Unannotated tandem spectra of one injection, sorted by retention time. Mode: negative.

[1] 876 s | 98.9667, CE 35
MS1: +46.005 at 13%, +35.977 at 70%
59.013 789 / 60.993 999 / 64.807 218 / 77.044 223

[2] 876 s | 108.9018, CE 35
61.004 999 / 69.762 892 / 100.865 924

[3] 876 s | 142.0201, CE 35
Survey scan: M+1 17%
59.014 999 / 60.017 252 / 94.942 50 / 108.969 48

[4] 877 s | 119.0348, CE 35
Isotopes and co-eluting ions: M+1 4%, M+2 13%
59.014 999

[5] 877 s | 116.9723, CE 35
50.757 290 / 57.554 328 / 59.013 999 / 65.554 344 / 73.029 381 / 84.198 288 / 93.399 301 / 100.248 346 / 108.202 312

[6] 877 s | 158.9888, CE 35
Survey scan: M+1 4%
59.014 999 / 60.017 31 / 61.018 59

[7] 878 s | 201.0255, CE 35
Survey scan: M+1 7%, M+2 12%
59.014 999 / 92.894 106 / 155.022 116 / 189.195 112

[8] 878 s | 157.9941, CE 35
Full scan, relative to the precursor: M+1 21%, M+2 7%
59.014 999 / 60.017 301

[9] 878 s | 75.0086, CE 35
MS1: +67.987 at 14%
64.464 999 / 65.820 890 / 67.666 839 / 75.008 970

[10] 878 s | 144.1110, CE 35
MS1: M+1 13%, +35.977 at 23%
52.317 579 / 59.972 638 / 61.988 999 / 66.349 569 / 67.801 500 / 70.078 557 / 70.304 588

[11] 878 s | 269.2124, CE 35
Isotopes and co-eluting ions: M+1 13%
70.495 202 / 71.215 196 / 74.474 204 / 86.136 226 / 88.413 227 / 90.830 189 / 107.712 229 / 112.458 228 / 141.503 224 / 173.557 304 / 179.971 226 / 189.167 241 / 269.212 999

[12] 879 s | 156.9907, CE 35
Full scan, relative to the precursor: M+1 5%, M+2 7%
59.014 999

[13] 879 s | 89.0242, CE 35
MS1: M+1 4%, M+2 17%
53.465 375 / 89.024 999

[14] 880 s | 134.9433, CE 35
59.013 999 / 65.996 292 / 92.103 346

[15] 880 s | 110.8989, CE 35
62.061 830 / 66.071 828 / 72.943 999 / 97.959 885

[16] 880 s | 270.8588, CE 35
52.010 768 / 57.169 847 / 64.324 797 / 99.732 793 / 106.998 802 / 132.946 999 / 134.019 774 / 236.857 812 / 264.486 747

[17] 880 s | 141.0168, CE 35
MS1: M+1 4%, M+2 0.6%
59.014 999

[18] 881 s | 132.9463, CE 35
59.013 999 / 68.848 149 / 80.670 145 / 85.350 142 / 101.505 156 / 101.609 159

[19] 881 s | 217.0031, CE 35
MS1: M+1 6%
50.102 53 / 55.573 47 / 57.664 53 / 59.014 999 / 63.418 58 / 71.298 49 / 173.556 109 / 174.992 217 / 183.298 54 / 217.003 75

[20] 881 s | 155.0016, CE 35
59.014 999

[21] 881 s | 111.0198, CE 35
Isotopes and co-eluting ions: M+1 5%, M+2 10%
55.636 500 / 58.657 460 / 59.436 509 / 69.474 509 / 70.775 540 / 72.412 481 / 74.775 498 / 78.619 536 / 111.020 999

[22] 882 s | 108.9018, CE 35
53.364 989 / 57.601 814 / 61.549 820 / 63.934 796 / 68.486 861 / 70.809 999 / 99.185 801 / 99.442 924 / 102.037 830

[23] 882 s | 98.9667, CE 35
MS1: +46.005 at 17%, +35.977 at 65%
50.313 194 / 51.157 242 / 59.013 508 / 60.472 212 / 60.993 999 / 64.323 197 / 73.993 256 / 74.703 214 / 93.394 207

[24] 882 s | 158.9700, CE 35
59.014 999 / 60.017 37 / 61.018 36

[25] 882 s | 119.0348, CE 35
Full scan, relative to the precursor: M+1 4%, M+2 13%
59.014 999

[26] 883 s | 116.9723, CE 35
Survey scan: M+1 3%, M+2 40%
59.013 999 / 68.865 375 / 73.029 609 / 102.011 364 / 110.349 352

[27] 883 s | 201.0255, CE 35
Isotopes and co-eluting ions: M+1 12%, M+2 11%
59.014 999 / 71.009 94 / 120.863 91 / 158.977 149

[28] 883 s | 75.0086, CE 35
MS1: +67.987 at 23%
50.227 402 / 52.487 409 / 64.662 401 / 75.008 999

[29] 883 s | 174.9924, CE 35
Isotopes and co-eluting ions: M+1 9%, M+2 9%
59.013 999 / 73.068 175 / 112.079 184 / 132.982 233

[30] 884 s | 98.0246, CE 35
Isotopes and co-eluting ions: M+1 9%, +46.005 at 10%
55.374 911 / 60.177 930 / 68.929 999 / 89.187 976

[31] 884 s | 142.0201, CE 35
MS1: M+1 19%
54.905 48 / 59.014 999 / 60.017 247 / 66.052 56 / 97.115 49 / 102.006 54 / 138.902 46

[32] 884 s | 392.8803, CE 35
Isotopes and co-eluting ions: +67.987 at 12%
59.013 999 / 69.086 232 / 80.056 216 / 141.117 218 / 144.128 245 / 149.999 299 / 150.005 309 / 150.011 263 / 156.990 339

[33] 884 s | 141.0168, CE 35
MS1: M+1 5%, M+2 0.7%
59.014 999

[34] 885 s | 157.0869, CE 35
59.014 999

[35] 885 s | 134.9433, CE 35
50.236 430 / 59.013 999 / 81.653 449 / 83.703 391 / 86.531 428 / 112.789 529

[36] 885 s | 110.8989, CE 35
66.035 999 / 79.079 666

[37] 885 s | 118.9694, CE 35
59.014 999

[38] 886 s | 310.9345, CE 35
59.013 999 / 63.018 364 / 87.926 404 / 88.885 359 / 92.858 443 / 102.028 398 / 150.007 473 / 211.212 393 / 228.155 413 / 228.742 436

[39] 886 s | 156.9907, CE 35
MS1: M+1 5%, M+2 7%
59.014 999

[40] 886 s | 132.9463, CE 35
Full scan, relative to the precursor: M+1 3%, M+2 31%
54.654 128 / 59.013 999 / 71.013 180 / 73.707 137 / 79.514 155 / 82.258 144 / 84.382 155 / 90.287 135 / 103.788 149 / 107.481 146 / 114.687 139 / 116.598 148

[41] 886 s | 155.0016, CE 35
59.014 999

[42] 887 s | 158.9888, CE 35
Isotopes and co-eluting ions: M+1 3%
59.014 999 / 60.017 35 / 61.018 61

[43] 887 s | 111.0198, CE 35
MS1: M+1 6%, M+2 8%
55.398 631 / 82.376 503 / 87.683 564 / 88.582 688 / 93.909 651 / 111.020 999

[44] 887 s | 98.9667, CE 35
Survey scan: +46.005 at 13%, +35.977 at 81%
58.527 213 / 59.013 554 / 60.427 226 / 60.993 999 / 61.072 215 / 62.171 202 / 64.205 197 / 75.427 225 / 88.272 193 / 93.445 208

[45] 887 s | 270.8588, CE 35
50.061 565 / 57.898 659 / 59.013 999 / 138.044 606 / 157.850 611

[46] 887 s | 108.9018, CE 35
52.076 980 / 63.521 999 / 84.026 911 / 90.507 915 / 103.786 896

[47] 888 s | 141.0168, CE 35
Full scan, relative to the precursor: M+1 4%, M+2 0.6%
59.014 999

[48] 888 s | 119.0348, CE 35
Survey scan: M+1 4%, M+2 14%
59.014 999

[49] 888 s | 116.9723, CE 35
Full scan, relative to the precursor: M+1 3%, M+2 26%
59.013 999 / 64.902 248 / 73.029 643 / 99.925 411

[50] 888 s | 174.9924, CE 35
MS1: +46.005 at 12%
50.915 170 / 55.162 161 / 56.259 159 / 57.109 154 / 59.013 999 / 59.479 152 / 68.872 160 / 79.504 166 / 82.909 178 / 95.840 164 / 97.594 165 / 99.521 181 / 108.424 188 / 126.363 181

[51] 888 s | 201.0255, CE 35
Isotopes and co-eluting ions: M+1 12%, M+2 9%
57.502 90 / 59.014 999 / 69.113 81 / 69.780 92 / 101.138 87 / 117.182 102 / 137.461 100

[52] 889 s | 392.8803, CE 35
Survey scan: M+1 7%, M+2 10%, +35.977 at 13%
59.013 999 / 98.923 272 / 119.901 315 / 141.016 441 / 156.990 412 / 161.979 292 / 378.375 263 / 390.055 329

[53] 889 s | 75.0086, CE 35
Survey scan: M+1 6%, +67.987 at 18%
50.795 360 / 51.934 410 / 55.498 470 / 62.688 405 / 64.471 380 / 67.220 408 / 75.008 999

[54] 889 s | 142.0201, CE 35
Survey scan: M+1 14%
54.254 57 / 55.486 47 / 59.014 999 / 60.017 233 / 66.755 62 / 68.132 60 / 82.854 51 / 83.251 53 / 89.321 52 / 117.893 54

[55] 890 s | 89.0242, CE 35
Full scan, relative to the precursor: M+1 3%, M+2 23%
50.687 616 / 51.143 572 / 51.798 621 / 60.212 633 / 60.926 594 / 78.147 589 / 79.155 548 / 85.843 573 / 89.024 999

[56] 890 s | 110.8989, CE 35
50.985 829 / 54.749 801 / 56.366 801 / 57.418 809 / 65.826 999 / 75.862 916 / 79.727 985 / 82.805 800

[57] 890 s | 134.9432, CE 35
59.013 999 / 86.040 631 / 99.925 654 / 110.067 531 / 114.928 586 / 128.105 543 / 130.156 578

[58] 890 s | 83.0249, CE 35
56.674 850 / 58.263 999 / 66.119 743 / 68.262 805

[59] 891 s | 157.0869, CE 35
59.014 999

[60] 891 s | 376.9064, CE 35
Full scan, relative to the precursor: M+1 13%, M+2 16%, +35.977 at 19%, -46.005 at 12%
59.013 999 / 87.013 254 / 92.033 297 / 99.888 266 / 113.857 267 / 141.017 610 / 143.075 297 / 176.064 262 / 178.145 269 / 209.219 295 / 322.231 335

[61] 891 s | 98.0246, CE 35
57.928 927 / 76.752 999

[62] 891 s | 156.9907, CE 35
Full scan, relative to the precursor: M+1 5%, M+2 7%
59.014 999

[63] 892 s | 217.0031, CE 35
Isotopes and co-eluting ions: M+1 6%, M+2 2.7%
59.014 999 / 116.113 49 / 134.980 50 / 174.992 246 / 217.003 74

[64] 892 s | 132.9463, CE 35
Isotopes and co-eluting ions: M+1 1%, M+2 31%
59.014 999 / 59.787 168 / 60.803 149 / 71.446 127 / 77.291 135 / 78.888 127 / 83.349 155 / 90.760 141 / 102.635 171

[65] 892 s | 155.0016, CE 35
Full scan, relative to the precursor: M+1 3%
59.014 999

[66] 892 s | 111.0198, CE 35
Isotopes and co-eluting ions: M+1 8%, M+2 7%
84.020 396 / 97.124 422 / 108.970 457 / 111.019 999

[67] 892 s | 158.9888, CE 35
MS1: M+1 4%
59.014 999 / 61.018 48

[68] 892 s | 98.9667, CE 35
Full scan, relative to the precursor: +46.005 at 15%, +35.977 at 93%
52.893 261 / 53.272 254 / 53.790 259 / 54.435 231 / 56.091 270 / 59.013 631 / 60.993 999 / 89.465 243

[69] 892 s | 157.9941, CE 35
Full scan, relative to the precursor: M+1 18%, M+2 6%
59.014 999 / 60.017 287

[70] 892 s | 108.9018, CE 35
50.934 774 / 51.509 708 / 56.435 722 / 56.662 756 / 57.826 828 / 64.036 999 / 71.256 742 / 73.465 669 / 75.366 733 / 92.196 758 / 104.381 902

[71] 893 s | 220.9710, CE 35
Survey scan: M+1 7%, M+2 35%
59.013 999 / 90.973 320 / 150.000 370 / 150.013 433 / 213.052 320 / 219.251 305

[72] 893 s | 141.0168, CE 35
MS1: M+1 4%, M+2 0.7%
59.014 999

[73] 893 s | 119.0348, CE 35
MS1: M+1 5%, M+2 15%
59.014 999

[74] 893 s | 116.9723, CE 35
59.013 999 / 71.057 393 / 73.029 629 / 107.036 389

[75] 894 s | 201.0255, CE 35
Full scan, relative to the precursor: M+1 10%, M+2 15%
53.927 88 / 59.014 999 / 64.022 87 / 148.084 86 / 178.941 88

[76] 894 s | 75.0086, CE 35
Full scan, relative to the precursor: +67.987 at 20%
52.165 453 / 52.852 448 / 55.262 407 / 55.438 464 / 56.005 387 / 56.443 448 / 57.713 450 / 58.811 400 / 75.008 999

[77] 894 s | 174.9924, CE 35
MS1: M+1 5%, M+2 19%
59.014 999 / 84.038 194 / 92.982 164 / 106.976 196 / 143.823 181

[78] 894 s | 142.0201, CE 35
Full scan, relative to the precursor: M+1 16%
52.041 59 / 59.014 999 / 59.929 49 / 59.940 49 / 60.017 228 / 96.079 47

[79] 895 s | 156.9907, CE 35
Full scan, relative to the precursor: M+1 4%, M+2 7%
59.014 999

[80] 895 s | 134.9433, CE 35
51.010 368 / 55.905 357 / 59.013 999 / 88.069 359 / 109.976 430 / 127.858 391

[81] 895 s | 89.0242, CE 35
53.866 276 / 54.456 265 / 56.367 299 / 89.024 999

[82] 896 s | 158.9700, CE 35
59.014 999 / 60.017 39 / 60.993 30 / 61.018 56

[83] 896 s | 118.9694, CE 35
59.014 999

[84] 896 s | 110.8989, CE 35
100.124 999

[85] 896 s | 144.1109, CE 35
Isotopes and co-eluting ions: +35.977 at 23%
53.082 548 / 59.013 760 / 61.988 909 / 68.975 640 / 144.110 999

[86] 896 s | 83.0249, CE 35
54.228 551 / 55.437 559 / 56.333 471 / 58.439 475 / 60.434 461 / 62.549 511 / 67.229 467 / 69.332 444 / 83.025 999

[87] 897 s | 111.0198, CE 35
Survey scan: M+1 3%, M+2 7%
51.115 468 / 53.571 430 / 55.530 378 / 60.968 439 / 74.004 443 / 81.712 379 / 84.775 403 / 111.020 999

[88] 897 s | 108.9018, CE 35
63.893 689 / 67.097 706 / 75.072 999 / 77.025 707

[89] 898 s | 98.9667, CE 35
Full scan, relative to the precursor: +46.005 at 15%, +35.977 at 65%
57.892 281 / 59.013 579 / 60.993 999 / 70.974 239 / 75.965 242

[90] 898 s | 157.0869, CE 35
59.014 999

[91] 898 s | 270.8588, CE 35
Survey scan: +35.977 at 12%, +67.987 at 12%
58.004 595 / 59.013 999 / 93.890 679 / 132.946 715

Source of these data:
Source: Vibrio cholerae
MS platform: Thermo Fusion Orbitrap
Study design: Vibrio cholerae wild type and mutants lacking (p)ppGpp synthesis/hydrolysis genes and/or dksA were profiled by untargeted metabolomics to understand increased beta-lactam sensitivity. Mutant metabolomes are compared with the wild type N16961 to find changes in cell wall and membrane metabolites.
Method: hilic neg
Strain: N16961 background
Material: bacterial cells
Sample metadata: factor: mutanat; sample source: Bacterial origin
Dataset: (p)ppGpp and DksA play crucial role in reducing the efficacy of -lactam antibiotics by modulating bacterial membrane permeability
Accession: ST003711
